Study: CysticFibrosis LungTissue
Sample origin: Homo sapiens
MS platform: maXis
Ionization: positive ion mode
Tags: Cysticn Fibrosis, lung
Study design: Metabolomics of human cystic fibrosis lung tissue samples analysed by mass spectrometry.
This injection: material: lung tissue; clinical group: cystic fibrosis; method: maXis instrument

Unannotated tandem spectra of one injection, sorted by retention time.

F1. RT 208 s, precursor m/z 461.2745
115.0355:81 130.0881:87 130.1055:85 147.1124:143 155.0947:83 159.0875:78 169.0885:113 169.1144:85 182.0360:89 213.0389:81 215.0954:81 216.0965:81 230.0951:89 245.0837:110 256.1122:81 267.0648:98 282.1006:80 323.0367:87 383.1585:91 427.8656:88 450.7231:80 461.2735:999

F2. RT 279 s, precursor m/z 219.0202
92.9766:154 100.9935:244 101.9802:216 110.9815:252 128.9860:999 130.9994:173 137.9946:599 145.0172:108 146.9977:447 150.9986:160 156.0025:434 157.0368:97 159.0679:84 160.0086:162 165.0106:195 169.0101:134 173.0122:232 174.0149:104 178.0304:84 191.0199:121 192.0138:119 201.0081:97

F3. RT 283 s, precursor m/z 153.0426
100.9900:190 110.0124:238 110.0355:136 110.0845:52 110.8819:74 110.9768:999 111.9764:101 115.9802:75 116.9303:64 119.0176:208 125.0158:69 128.0219:137 128.9870:625 129.9925:84 134.9369:149 136.0134:236 145.0177:48 146.9958:251 149.0059:78 151.0043:69 153.0405:254

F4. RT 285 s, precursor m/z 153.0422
74.0557:78 80.9750:70 100.9950:129 104.0586:78 106.9624:72 110.0080:74 110.0327:255 110.9749:999 111.9798:64 116.9314:47 118.9229:53 119.0181:262 128.0222:80 128.9868:866 129.9960:53 134.9394:79 136.0121:127 145.0157:84 146.9948:260 153.0426:411

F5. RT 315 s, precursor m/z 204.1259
115.0000:66 116.9298:86 122.9692:94 130.0126:62 136.9487:64 136.9846:86 137.9639:62 138.9635:61 139.9969:70 142.9646:61 144.0985:254 145.0498:120 145.0820:61 155.0229:66 156.9762:78 164.9673:84 166.9568:101 167.9891:69 174.9703:77 184.9676:75 186.9697:96 204.1232:999

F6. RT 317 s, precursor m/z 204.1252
99.0013:45 105.0218:28 109.9455:46 110.0101:44 111.9755:25 113.0218:42 114.9987:95 124.0370:81 125.0422:28 128.9829:31 129.0784:25 133.0081:52 142.9926:48 144.1012:89 145.0498:160 145.1067:24 146.0506:45 151.0247:37 162.9704:28 181.2078:29 187.0151:23 204.1234:999

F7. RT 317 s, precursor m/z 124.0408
110.9693:92 110.9944:52 113.0143:132 122.0192:104 124.0395:999

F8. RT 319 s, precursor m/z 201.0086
80.0811:95 100.9900:189 110.0128:999 110.9754:738 113.0228:184 119.0189:692 128.0249:578 128.9849:625 132.0283:481 141.0306:141 145.0169:127 145.0517:138 146.9954:500 154.9067:95 155.0307:609 157.0306:113 159.0139:92 165.0070:95 173.0125:280 182.9951:109 191.0307:161 201.0105:421

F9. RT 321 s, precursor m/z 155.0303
53.9518:52 87.0098:57 92.0152:48 96.0145:84 100.9892:224 103.0632:52 105.0214:50 110.0143:403 110.9750:704 111.0158:87 114.0251:56 119.0181:540 120.0250:46 121.0115:50 123.0341:54 128.0235:445 128.9869:999 129.9870:63 136.0113:60 145.0161:64 146.9978:812 153.0432:80

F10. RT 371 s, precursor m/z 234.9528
118.9514:86 122.9767:87 125.9398:83 137.0462:138 138.0538:88 164.9931:106 166.9242:87 168.9201:88 173.9401:86 180.9187:243 181.9281:87 182.9083:111 194.9093:111 196.9270:90 197.9406:133 198.9311:999 199.9426:182 200.9229:119 216.9398:437 217.9410:106 231.9243:101 234.9502:363

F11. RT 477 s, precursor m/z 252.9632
135.9131:80 138.9499:80 140.9199:104 145.9660:73 155.9721:76 180.9183:132 185.9076:116 194.9099:106 198.9311:923 199.9326:188 200.9288:118 208.9278:131 212.9233:97 214.9174:196 216.9403:999 217.9436:108 230.9320:164 234.9039:76 234.9516:975 235.9560:97 236.9460:95 238.9186:102

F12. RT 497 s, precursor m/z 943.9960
654.4355:76 815.6668:117 943.9987:999

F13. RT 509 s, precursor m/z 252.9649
84.0412:48 114.9972:53 119.9399:53 140.9230:85 163.9668:52 185.9048:89 191.8839:49 198.9324:759 199.9237:112 208.9193:78 210.9924:50 214.9162:63 216.9402:693 217.9397:134 218.9460:91 219.9422:57 221.9241:75 222.8975:59 230.9291:82 232.9223:51 234.9509:999 235.9447:97

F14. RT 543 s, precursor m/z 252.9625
140.9151:88 147.9661:95 154.9622:84 156.9764:210 163.9678:129 182.9390:87 186.9482:81 193.8882:88 195.9181:113 198.9319:888 199.9287:98 214.9138:128 216.9431:864 217.9390:80 218.9442:107 221.9164:220 226.9521:87 227.9625:85 232.9287:126 234.9525:999 236.9370:92 252.9665:345

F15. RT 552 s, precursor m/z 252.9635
163.9639:145 174.9922:78 180.9192:99 186.9288:80 194.9108:86 195.9063:76 198.9286:587 199.9277:271 200.9234:107 207.9738:83 212.9239:90 214.9211:125 216.9397:481 220.9308:83 221.9221:75 227.9611:95 228.9724:80 234.9525:999 236.9506:154 236.9771:98 238.9152:76 252.9649:296

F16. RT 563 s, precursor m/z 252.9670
120.9495:57 140.9171:49 154.9552:86 158.9275:48 163.9634:56 180.9203:75 185.9075:57 198.9306:999 199.9291:99 200.9271:99 206.8973:41 208.9271:79 214.9217:52 216.9395:555 217.9382:72 218.9374:73 221.9214:66 230.9293:112 234.9524:514 235.9456:41 236.9480:115 252.9647:71

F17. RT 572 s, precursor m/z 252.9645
133.9867:78 136.9625:68 137.0393:91 156.9748:84 163.9641:109 174.9945:67 194.9159:93 198.9319:450 199.9259:103 200.9289:92 214.9245:134 216.9414:525 217.9428:188 218.9424:151 221.9276:125 223.9330:70 230.9305:101 232.9310:92 234.9517:999 235.9521:103 236.9478:143 239.9351:102

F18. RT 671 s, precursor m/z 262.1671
110.0708:131 129.1056:86 145.0486:131 149.0513:96 159.0158:79 174.9732:77 198.9324:150 211.0351:71 220.0713:80 221.0722:74 222.9562:74 224.8333:75 224.8899:79 225.1643:74 226.9224:117 234.9458:122 237.9753:70 239.1299:81 253.1340:74 257.1689:70 260.1875:76 262.1657:999

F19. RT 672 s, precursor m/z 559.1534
159.0269:518 160.0316:128 194.1014:79 199.1078:91 224.0414:161 227.1049:102 291.0718:999 292.0697:138 293.0744:166 394.9449:100 419.1916:74 427.2035:85 459.0035:85 471.5120:79 471.8790:75 498.1732:80 521.9868:77 532.7063:79 537.7729:80 554.7811:77 557.3205:78 557.6412:85

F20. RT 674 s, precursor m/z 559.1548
129.1027:118 137.0462:183 159.0282:685 160.0318:102 291.0707:999 292.0733:301 297.0282:111 331.9790:97 358.4289:99 407.1734:145 413.2333:91 416.4930:91 448.3115:92 452.8100:91 480.7517:91 491.8875:109 495.4389:92 500.7233:87 501.8539:88 532.4996:98 555.5490:88 555.9661:87

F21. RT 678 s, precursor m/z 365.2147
129.1025:463 130.0862:305 141.0644:139 141.1022:268 147.1144:427 157.0978:697 169.1000:221 185.0939:351 185.1665:999 186.0906:184 186.1689:147 209.0927:154 213.1601:665 214.1655:117 238.1208:241 245.1088:132 256.1308:122 262.1409:891 284.1231:424 333.1815:213 356.2094:414 365.2119:759

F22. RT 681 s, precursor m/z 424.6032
122.0543:285 163.0888:275 173.0765:760 183.0053:318 205.0316:279 213.0329:288 237.0255:377 249.0144:269 254.1297:999 257.0820:334 268.9926:383 276.1142:272 318.0448:288 344.0193:537 362.0216:570 380.1625:590 381.0925:354 393.6675:272 396.0914:347 403.1101:986 404.1014:478 422.2301:328

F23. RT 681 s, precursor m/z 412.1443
130.0492:396 140.0107:210 152.0600:195 173.0729:283 175.0903:308 208.0967:188 231.0499:261 231.1008:176 243.0490:257 243.0881:303 289.7646:176 304.8498:173 309.8699:230 319.1105:352 320.1186:371 332.8576:210 346.1186:232 347.1037:188 358.4135:169 375.1154:330 384.1323:999 408.8477:171

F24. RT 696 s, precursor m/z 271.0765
137.0524:76 140.0164:999 141.0213:137 166.0327:227 171.0457:88 176.9036:114 177.0341:104 182.0263:539 190.0354:104 198.9338:96 206.0428:78 207.1029:136 208.0441:322 209.0501:82 210.0314:111 213.0232:76 221.9285:76 225.0690:139 251.9116:108 254.0509:187 256.9588:78 271.0790:226

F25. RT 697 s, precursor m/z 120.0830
91.0548:98 93.0684:72 102.0449:52 103.0541:644 104.0569:79 118.0685:75 120.0818:999

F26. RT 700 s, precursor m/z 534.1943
120.0830:157 121.0837:60 160.0443:197 166.0870:282 176.0418:102 178.0537:289 188.0661:108 189.0863:52 204.0349:999 205.0358:112 222.0449:752 223.0476:62 240.0527:144 351.1077:59 369.1120:828 370.1162:278 371.1188:56 387.1169:69 388.1155:54 391.0990:204 395.0962:52 481.0770:62

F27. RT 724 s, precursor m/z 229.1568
115.9779:108 116.0713:999 118.9203:78 129.0790:202 139.0483:97 144.1039:163 146.9153:78 164.9243:87 169.0628:97 173.0797:553 173.9350:155 178.1198:107 182.9429:173 191.9441:178 192.9346:94 192.9613:81 200.9398:157 209.0965:102 212.9189:200 213.0797:107 218.9468:103 229.1560:356

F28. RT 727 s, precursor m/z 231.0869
116.0709:245 138.9451:58 145.1048:53 155.9188:121 158.9293:70 162.0768:53 173.0779:54 173.9326:156 174.0777:56 175.9427:53 178.0348:53 182.9378:66 191.9405:82 194.9090:129 196.9072:56 198.9320:60 200.9443:50 208.1000:50 212.9178:130 214.9156:63 229.1544:96 231.0844:999

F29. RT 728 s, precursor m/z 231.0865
97.9629:78 116.0717:384 140.9163:72 143.0026:76 146.9124:105 146.9608:63 150.9215:70 155.9183:152 164.9264:77 173.0843:75 186.0193:72 187.1300:65 188.9500:65 192.9496:67 192.9723:70 194.9115:162 198.9309:81 200.9461:118 212.9191:94 221.9100:70 229.1534:81 231.0854:999

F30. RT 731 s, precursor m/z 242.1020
112.0392:68 128.1052:70 157.9194:78 160.9209:114 164.9264:92 165.0438:73 171.1230:79 175.9419:130 176.8999:126 185.9030:64 185.9533:74 196.9592:95 203.9147:114 206.1000:77 212.9159:89 214.9349:94 221.9253:158 224.0812:106 230.9319:104 231.9269:74 239.9466:73 242.1013:999

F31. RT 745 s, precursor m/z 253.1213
103.0548:94 109.0633:85 120.0810:608 131.0511:139 138.9643:106 163.9633:209 166.0859:345 176.9001:105 180.9191:101 182.0382:91 198.9315:999 199.9315:169 207.1088:138 212.9204:145 214.9180:181 216.9422:795 223.9293:114 230.9348:111 234.9503:619 235.9504:149 239.9332:135 253.1192:93

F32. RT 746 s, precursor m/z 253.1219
103.0555:111 120.0811:613 127.9418:91 158.9321:69 166.0862:205 180.9212:103 194.9139:80 198.9318:922 199.9295:110 203.9160:84 207.1111:147 208.9200:77 212.9225:118 214.9156:106 216.9381:999 217.9449:94 221.9186:118 230.9292:89 232.9302:91 234.9535:923 235.9474:164 239.9338:88

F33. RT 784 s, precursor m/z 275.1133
134.9392:65 162.9389:67 180.9464:63 183.9165:59 194.9116:90 198.9317:713 199.9306:147 200.9324:94 208.9230:50 212.9178:48 214.9232:102 216.9426:505 217.9409:102 218.9506:56 234.9528:462 236.9561:75 239.9561:44 242.9156:46 257.9646:73 270.9278:42 272.9067:44 275.1110:999

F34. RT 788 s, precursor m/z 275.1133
134.9439:23 138.9677:15 140.9168:11 152.9562:12 162.9376:10 180.9148:10 180.9473:28 198.9314:172 199.9316:37 200.9411:14 212.9226:16 214.9084:11 214.9250:24 216.9412:103 217.1058:39 217.9450:20 218.9400:12 234.9541:153 235.9540:22 252.9641:16 257.9664:22 275.1113:999

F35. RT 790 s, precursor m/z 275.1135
116.9352:12 134.9420:28 158.9278:15 162.9400:18 180.9185:16 180.9496:24 198.9313:154 199.9344:21 200.9319:16 212.9187:15 216.9412:120 217.1061:44 217.9392:15 218.9393:13 234.9516:146 235.9523:14 236.9553:17 239.9643:14 257.9708:31 269.9212:18 272.9104:15 275.1119:999

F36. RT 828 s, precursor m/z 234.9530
140.9137:150 146.9110:152 155.9230:128 164.9316:136 166.9313:88 170.9528:127 177.9097:171 179.9654:99 181.9140:99 185.9084:107 191.9415:137 195.9070:159 195.9391:87 198.9276:874 208.9279:205 213.9309:93 214.9136:114 216.9410:404 217.9412:166 218.9353:97 221.9244:118 234.9519:999

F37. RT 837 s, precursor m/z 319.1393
180.9530:51 196.0535:61 204.8916:53 212.9282:58 224.8900:52 230.8654:64 234.8938:74 244.0776:74 247.8596:54 254.9583:53 260.9159:93 261.1328:219 270.2337:61 271.9194:53 276.8977:53 281.9134:54 284.9021:52 296.7680:64 299.9066:53 313.1674:70 316.7946:55 319.1383:999

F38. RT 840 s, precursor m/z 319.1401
116.0528:11 173.9312:12 180.9407:14 185.9110:11 190.0185:17 198.9312:14 206.8716:12 216.9392:13 232.9413:19 243.1035:11 251.8990:18 255.2952:11 261.1319:215 261.9098:14 262.1364:30 264.1183:11 269.9399:14 280.9044:12 281.8970:11 297.2412:12 306.7696:11 319.1378:999

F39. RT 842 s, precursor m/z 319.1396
176.8615:9 196.9133:16 223.9301:9 231.8961:9 232.9470:11 234.9475:10 238.9090:10 249.9234:9 253.1711:10 258.9002:12 260.9161:13 261.1336:140 262.1329:39 263.1330:13 265.2663:9 268.9802:9 270.9183:13 271.8702:9 282.8908:10 290.9269:14 294.9625:9 319.1378:999

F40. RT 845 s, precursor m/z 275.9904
134.9468:135 164.9417:73 180.9189:99 180.9506:202 194.0129:76 195.9147:103 196.0406:193 198.9282:781 199.9314:114 200.9276:94 206.8800:173 214.9226:105 216.9417:645 217.8992:76 234.9526:999 235.0767:77 236.9534:120 241.9609:78 252.9686:178 257.9739:103 271.9392:75 275.9891:97

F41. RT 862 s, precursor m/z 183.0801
89.9539:47 97.9548:110 104.0383:53 106.9646:74 115.9695:146 116.9301:67 121.9998:46 124.9746:171 133.9814:194 134.9357:44 136.9405:44 138.9605:62 139.0487:43 141.9579:69 142.9854:52 144.9931:50 146.0165:49 147.0200:63 161.0672:114 166.9602:60 181.0799:48 183.0790:999

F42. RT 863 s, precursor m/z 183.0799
100.9906:59 106.9629:65 115.9705:96 116.9369:65 124.9750:220 125.9688:107 133.9795:402 134.9753:105 137.9416:88 138.9629:70 139.0538:54 141.9584:94 142.9823:161 145.0199:80 152.0668:65 154.9512:57 159.9427:70 161.0671:190 163.9585:86 166.9631:74 179.0231:73 183.0793:999

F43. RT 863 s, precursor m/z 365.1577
146.1005:66 176.9595:68 193.0119:99 213.8814:77 233.0741:73 264.8782:66 272.1345:58 277.8395:67 281.9138:67 283.1425:64 291.8470:113 307.2295:68 312.3874:69 318.8997:59 321.9395:73 327.3772:68 328.8962:55 331.2121:66 332.8621:75 346.7788:75 359.8377:69 365.1609:999

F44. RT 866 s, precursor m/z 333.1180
217.1057:58 233.8943:69 240.8693:50 254.8687:49 258.9015:122 259.9076:52 260.9084:52 270.8856:74 272.8821:121 275.1106:183 276.1183:45 276.9085:231 283.9149:42 284.1140:46 286.9013:56 288.9836:43 289.8765:43 290.8855:69 294.9160:148 308.9130:60 317.9427:74 333.1180:999

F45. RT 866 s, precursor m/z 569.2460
136.0532:65 393.2095:999 394.2160:137 395.2147:60 410.7542:47 452.7753:53 461.4855:122 466.8309:78 474.2830:82 483.8647:73 496.8072:65 502.7494:87 514.7463:57 527.9994:64 531.9354:89 535.1683:64 569.2389:535

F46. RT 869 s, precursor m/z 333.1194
136.0818:12 168.1639:12 176.0662:12 217.1069:31 232.8599:12 243.8622:13 254.9103:14 258.8945:50 272.8846:19 275.1117:225 276.1168:50 276.9075:41 277.9069:16 287.0999:17 290.8997:28 294.9168:28 299.8870:12 299.9174:28 315.1155:12 317.9375:14 321.4001:12 333.1172:999

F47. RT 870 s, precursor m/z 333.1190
173.1320:11 194.9031:12 217.1054:16 233.1404:10 243.8650:11 258.8988:23 260.9078:11 272.8758:21 275.1107:249 276.1140:15 276.9123:43 277.8619:11 287.1098:20 294.9200:27 333.1169:999

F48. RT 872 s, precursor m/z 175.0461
95.0224:114 97.9568:194 100.9883:122 113.0397:114 116.9316:277 116.9702:112 117.9881:91 124.0252:163 126.0465:191 132.0671:114 132.9370:114 133.0358:241 134.9464:107 134.9825:81 138.9540:334 140.9447:116 146.0419:879 155.0500:127 156.9643:365 157.9684:93 168.0454:81 175.0439:999

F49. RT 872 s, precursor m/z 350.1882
115.0073:526 159.0321:999 163.0296:449 203.0577:780 221.9215:384 247.0562:491 254.8782:402 265.0926:378 269.9295:408 276.0753:579 279.8972:402 281.9031:639 290.9049:763 291.0776:674 292.1927:372 294.0204:532 302.8909:414 311.8807:402 312.8786:449 329.8873:692 339.8893:390 350.1874:644

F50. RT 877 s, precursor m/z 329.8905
183.1237:254 198.9338:317 204.0983:281 213.0038:312 254.8843:326 258.0052:259 263.9021:388 264.8842:277 270.8712:263 273.8841:245 275.1132:999 277.9019:259 279.9173:303 282.9203:250 288.9325:290 290.8976:518 292.9086:232 298.8882:263 301.8563:281 302.3489:281 304.8950:232 308.9064:241

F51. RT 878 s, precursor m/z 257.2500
96.9226:108 115.9640:91 140.9160:244 174.9338:84 185.9350:82 186.8984:82 187.0345:92 190.9235:90 191.9495:87 194.9068:215 198.9288:999 205.9285:122 208.9276:114 212.9160:106 214.9091:97 216.9388:768 217.9430:180 230.9331:199 232.9307:127 233.9139:83 234.9514:263 237.9437:101

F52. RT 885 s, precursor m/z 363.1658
146.0617:56 160.0002:61 214.9171:86 217.7975:56 229.1345:57 244.8949:61 270.8776:59 278.9833:57 285.0898:58 286.0439:57 293.7922:61 305.1568:189 306.1584:75 315.8797:63 319.8696:60 323.0741:67 324.3904:66 328.3781:58 330.8857:71 335.8806:58 336.8906:80 363.1649:999

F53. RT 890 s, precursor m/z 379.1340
145.0137:308 159.0275:287 177.0478:354 189.0450:903 203.0612:404 209.0527:250 215.1327:270 233.0729:999 251.0683:312 277.0951:379 290.9074:383 295.1955:275 304.3291:399 309.8860:304 309.9385:262 329.8793:420 333.8466:449 340.1201:258 344.3865:270 346.8581:283 357.8761:295 359.8995:270

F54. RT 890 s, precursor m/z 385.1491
177.0489:78 181.0364:87 195.0645:81 230.9254:87 243.1254:130 281.8894:119 282.8824:88 283.1178:164 291.8562:96 299.9065:99 300.8908:92 310.8840:84 313.2110:81 317.1651:93 318.9073:78 328.8846:125 329.8882:180 345.1532:80 346.8900:105 361.8714:157 364.9188:81 385.1449:999

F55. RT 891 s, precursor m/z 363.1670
305.1595:331 306.1597:37 363.1648:999

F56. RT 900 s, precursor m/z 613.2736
437.2375:999 438.2429:214 439.2497:69 613.2696:293

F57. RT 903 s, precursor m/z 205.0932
115.9711:59 126.0560:60 145.0201:123 146.9591:61 148.0553:73 149.9701:80 152.9453:61 155.9234:74 162.0612:61 165.9233:74 165.9462:74 166.9610:127 167.0134:78 173.9248:59 177.9972:66 183.0793:106 183.9315:92 184.9711:145 187.0277:75 189.0484:113 191.0431:68 205.0921:999

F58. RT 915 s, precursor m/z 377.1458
261.1349:94 290.8937:99 295.1823:40 297.8961:38 298.8665:40 300.2367:43 303.8520:36 309.8475:36 318.8744:69 319.1379:458 320.1426:137 320.8787:39 328.8995:36 328.9608:38 329.8853:55 336.8779:49 338.8775:47 346.8641:42 348.8739:36 350.8692:47 354.8930:37 377.1442:999

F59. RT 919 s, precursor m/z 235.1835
141.8490:41 166.0358:38 166.9362:39 168.9277:55 172.9836:40 173.9357:73 176.9403:47 180.9179:52 183.9151:36 185.9012:56 185.9536:39 188.9778:43 191.9437:35 194.9109:59 194.9567:44 198.9318:118 203.0427:35 208.9548:41 216.0297:62 216.9402:157 225.0357:99 235.1813:999

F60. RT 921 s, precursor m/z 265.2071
120.0812:28 180.9445:41 192.1424:29 198.1601:103 206.1734:42 207.1620:69 208.1713:43 213.9186:35 214.1673:50 215.1806:29 216.9371:57 218.9363:37 221.9186:56 225.0432:36 232.0417:32 234.1451:29 235.1792:212 242.0873:33 244.1836:180 244.9361:30 253.1946:35 265.2048:999

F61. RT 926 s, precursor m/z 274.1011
128.0680:69 158.9280:141 162.9387:68 198.9316:507 199.9282:92 214.9258:121 216.9067:177 216.9393:999 217.9409:126 228.9241:68 233.8985:73 234.9531:698 235.9516:77 246.9246:68 251.9052:119 252.9124:69 252.9557:95 252.9672:74 252.9761:99 257.9690:207 260.9168:70 270.9138:69

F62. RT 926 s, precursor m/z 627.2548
110.0740:60 184.9551:60 308.1147:63 311.2003:61 323.3853:60 389.7292:60 390.1586:57 393.2100:85 394.1950:74 394.8955:59 419.8430:59 429.4622:65 449.2550:59 451.2123:999 451.3138:70 452.2207:306 453.2100:68 471.7493:57 480.4554:61 517.3096:61 520.1940:57 530.2952:66

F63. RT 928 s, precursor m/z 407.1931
264.9131:42 269.9165:53 284.8548:46 297.3399:43 316.8402:43 321.8495:69 323.3993:43 330.1087:44 340.8467:45 341.8597:46 342.2061:42 345.1510:44 348.8654:67 349.1844:487 349.8612:68 350.0695:46 350.1899:70 365.1976:59 365.8742:64 367.2406:42 369.4040:47 407.1903:999
